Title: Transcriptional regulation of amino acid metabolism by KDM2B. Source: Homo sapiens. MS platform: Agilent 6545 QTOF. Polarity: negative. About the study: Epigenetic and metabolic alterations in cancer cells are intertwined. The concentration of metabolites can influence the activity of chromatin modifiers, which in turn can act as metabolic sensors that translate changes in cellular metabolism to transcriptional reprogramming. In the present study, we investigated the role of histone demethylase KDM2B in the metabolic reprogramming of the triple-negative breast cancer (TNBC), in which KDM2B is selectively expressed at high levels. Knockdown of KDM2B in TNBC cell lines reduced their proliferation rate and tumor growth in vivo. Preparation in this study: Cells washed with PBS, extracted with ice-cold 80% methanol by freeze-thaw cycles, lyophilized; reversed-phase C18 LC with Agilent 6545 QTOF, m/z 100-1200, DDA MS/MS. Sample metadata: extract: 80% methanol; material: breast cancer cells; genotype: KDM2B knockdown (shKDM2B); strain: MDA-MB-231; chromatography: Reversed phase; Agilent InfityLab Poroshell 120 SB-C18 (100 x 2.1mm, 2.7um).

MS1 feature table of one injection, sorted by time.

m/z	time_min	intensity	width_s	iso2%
581.591	1.20	3.6e5	5	-
700.536	1.20	3.4e5	5	-
634.523	1.20	3.0e5	4	-
531.614	1.20	2.9e5	4	-
647.529	1.20	2.8e5	3	-
694.480	1.20	2.7e5	3	-
495.651	1.20	2.7e5	5	-
614.595	1.20	2.7e5	5	-
550.615	1.20	2.7e5	3	-
492.655	1.20	2.6e5	5	-
367.752	1.20	2.5e5	3	-
615.594	1.20	2.4e5	6	-
777.456	1.20	2.4e5	3	-
818.454	1.20	2.3e5	5	-
521.633	1.20	2.3e5	4	-
856.428	1.20	2.2e5	3	-
658.550	1.20	2.1e5	5	-
820.448	1.20	2.0e5	5	-
649.526	1.20	2.0e5	3	-
589.571	1.20	2.0e5	4	-
679.528	1.20	1.9e5	3	-
722.495	1.20	1.9e5	3	-
691.516	1.20	1.8e5	3	-
482.678	1.20	1.8e5	3	-
721.491	1.20	1.7e5	3	-
747.480	1.20	1.7e5	3	-
696.477	1.20	1.6e5	4	-
425.712	1.20	1.3e5	4	-
816.451	1.20	1.3e5	4	-
496.809	1.21	3.4e5	2	-
429.728	1.21	3.1e5	5	-
368.750	1.21	3.1e5	3	-
451.867	1.21	3.0e5	3	-
333.953	1.21	2.9e5	4	-
274.988	1.21	2.3e5	5	-
357.839	1.21	1.9e5	3	-
708.570	1.21	1.6e5	5	-
465.696	1.21	1.6e5	4	-
241.921	1.21	1.3e5	5	-
436.717	1.21	1.2e5	5	-
376.896	1.21	1.2e5	3	-
455.909	1.22	3.3e5	3	-
401.859	1.22	3.3e5	4	-
275.994	1.22	3.0e5	5	-
399.863	1.22	3.0e5	3	-
343.900	1.22	2.9e5	3	-
440.894	1.22	2.6e5	3	-
335.950	1.22	2.6e5	5	-
319.921	1.22	2.2e5	3	-
299.880	1.22	2.1e5	3	-
239.924	1.22	1.8e5	5	-
189.988	1.22	1.6e5	4	-
370.771	1.22	1.6e5	6	-
297.883	1.22	1.5e5	4	-
579.777	1.22	1.4e5	3	-
284.916	1.22	1.2e5	5	-
519.822	1.22	1.1e5	4	-
263.960	1.23	3.5e5	4	-
183.962	1.23	3.5e5	4	-
534.743	1.23	3.5e5	4	-
127.050	1.23	3.3e5	4	-
183.035	1.23	3.2e5	4	-
342.874	1.23	3.1e5	6	-
164.835	1.23	3.1e5	9	-
442.938	1.23	3.1e5	2	-
175.024	1.23	3.0e5	3	-
294.069	1.23	2.9e5	3	-
383.919	1.23	2.8e5	4	-
463.860	1.23	2.7e5	3	-
301.925	1.23	2.6e5	3	-
397.950	1.23	2.3e5	3	-
366.109	1.23	2.3e5	3	-
382.935	1.23	2.2e5	3	-
356.825	1.23	2.2e5	4	-
137.891	1.23	1.9e5	3	-
339.991	1.23	1.9e5	3	-
193.034	1.23	1.8e5	4	-
257.811	1.23	1.8e5	3	-
412.031	1.23	1.7e5	3	-
464.737	1.23	1.6e5	5	-
350.031	1.23	1.6e5	4	-
325.125	1.23	1.6e5	3	-
581.822	1.23	1.5e5	3	-
501.881	1.23	1.5e5	3	-
712.661	1.23	1.2e5	3	-
106.021	1.23	1.2e5	5	-
469.990	1.23	1.2e5	3	-
375.968	1.23	1.0e5	3	-
306.968	1.23	1.0e5	4	-
189.034	1.23	9.8e4	3	-
156.006	1.23	9.7e4	6	-
110.000	1.23	9.5e4	5	-
298.866	1.23	8.9e4	4	-
407.945	1.24	3.6e5	3	-
228.860	1.24	3.5e5	5	-
354.072	1.24	3.3e5	3	-
348.820	1.24	3.2e5	5	-
187.037	1.24	3.2e5	4	-
416.829	1.24	2.9e5	5	-
476.783	1.24	2.8e5	5	-
